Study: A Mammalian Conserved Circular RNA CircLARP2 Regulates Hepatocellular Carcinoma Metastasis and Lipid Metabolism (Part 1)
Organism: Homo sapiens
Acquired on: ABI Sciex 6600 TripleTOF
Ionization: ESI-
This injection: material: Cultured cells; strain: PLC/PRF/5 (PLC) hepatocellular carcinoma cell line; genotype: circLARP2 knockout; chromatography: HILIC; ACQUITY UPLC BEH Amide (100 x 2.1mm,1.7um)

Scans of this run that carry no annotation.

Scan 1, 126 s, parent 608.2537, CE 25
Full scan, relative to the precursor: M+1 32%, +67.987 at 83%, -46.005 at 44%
| m/z | rel. int. |
|---|---|
| 79.926 | 8 |
| 89.883 | 8 |
| 112.985 | 14 |
| 189.789 | 9 |
| 196.037 | 9 |
| 216.859 | 13 |
| 223.967 | 12 |
| 279.992 | 13 |
| 295.983 | 9 |
| 298.004 | 45 |
| 353.125 | 8 |
| 562.246 | 100 |
| 562.327 | 10 |

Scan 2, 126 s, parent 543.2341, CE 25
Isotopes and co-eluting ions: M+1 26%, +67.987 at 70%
| m/z | rel. int. |
|---|---|
| 167.011 | 6 |
| 174.956 | 8 |
| 175.198 | 5 |
| 338.882 | 5 |
| 407.258 | 100 |
| 407.312 | 8 |
| 438.477 | 5 |
| 475.238 | 21 |

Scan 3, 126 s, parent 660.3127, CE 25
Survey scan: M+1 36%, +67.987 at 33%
| m/z | rel. int. |
|---|---|
| 81.996 | 7 |
| 102.051 | 6 |
| 112.985 | 100 |
| 158.976 | 10 |
| 213.906 | 19 |
| 213.928 | 12 |
| 304.914 | 16 |
| 356.071 | 7 |
| 447.962 | 7 |

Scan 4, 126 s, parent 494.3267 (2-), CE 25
| m/z | rel. int. |
|---|---|
| 84.798 | 6 |
| 87.910 | 5 |
| 89.896 | 6 |
| 106.902 | 5 |
| 136.734 | 5 |
| 160.145 | 5 |
| 224.069 | 7 |
| 269.249 | 100 |
| 306.139 | 6 |
| 310.600 | 5 |
| 494.327 | 52 |
| 581.698 | 6 |
| 902.901 | 6 |

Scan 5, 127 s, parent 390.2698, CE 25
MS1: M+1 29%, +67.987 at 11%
| m/z | rel. int. |
|---|---|
| 174.956 | 4 |
| 191.946 | 4 |
| 215.019 | 2 |
| 215.039 | 3 |
| 368.419 | 2 |
| 390.270 | 100 |

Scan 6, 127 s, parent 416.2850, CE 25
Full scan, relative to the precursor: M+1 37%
| m/z | rel. int. |
|---|---|
| 121.886 | 4 |
| 121.996 | 4 |
| 253.851 | 4 |
| 382.279 | 5 |
| 416.285 | 100 |

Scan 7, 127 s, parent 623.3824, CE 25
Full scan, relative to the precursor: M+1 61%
| m/z | rel. int. |
|---|---|
| 129.006 | 32 |
| 213.983 | 36 |
| 214.004 | 100 |
| 385.694 | 34 |

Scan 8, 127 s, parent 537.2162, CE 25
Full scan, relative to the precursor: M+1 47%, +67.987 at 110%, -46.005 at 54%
| m/z | rel. int. |
|---|---|
| 78.889 | 6 |
| 112.985 | 15 |
| 132.090 | 7 |
| 164.927 | 9 |
| 194.937 | 36 |
| 215.900 | 13 |
| 215.920 | 8 |
| 282.253 | 12 |
| 338.977 | 7 |
| 400.846 | 7 |
| 479.302 | 9 |
| 491.211 | 100 |

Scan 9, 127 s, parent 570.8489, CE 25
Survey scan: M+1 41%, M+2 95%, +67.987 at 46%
| m/z | rel. int. |
|---|---|
| 156.149 | 11 |
| 172.219 | 10 |
| 174.955 | 18 |
| 217.905 | 14 |
| 223.255 | 10 |
| 263.307 | 11 |
| 304.915 | 100 |
| 319.710 | 13 |
| 434.874 | 43 |

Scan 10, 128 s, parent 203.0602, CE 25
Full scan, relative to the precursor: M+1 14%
| m/z | rel. int. |
|---|---|
| 114.938 | 7 |
| 118.966 | 7 |
| 156.999 | 6 |
| 158.998 | 4 |
| 161.013 | 100 |
| 203.061 | 23 |

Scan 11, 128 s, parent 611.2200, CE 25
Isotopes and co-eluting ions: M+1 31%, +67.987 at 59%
| m/z | rel. int. |
|---|---|
| 112.984 | 12 |
| 215.857 | 14 |
| 407.257 | 100 |
| 475.240 | 32 |

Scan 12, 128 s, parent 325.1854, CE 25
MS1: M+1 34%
| m/z | rel. int. |
|---|---|
| 126.904 | 8 |
| 146.961 | 7 |
| 174.956 | 16 |
| 188.950 | 6 |
| 189.008 | 24 |
| 259.842 | 5 |
| 325.184 | 100 |
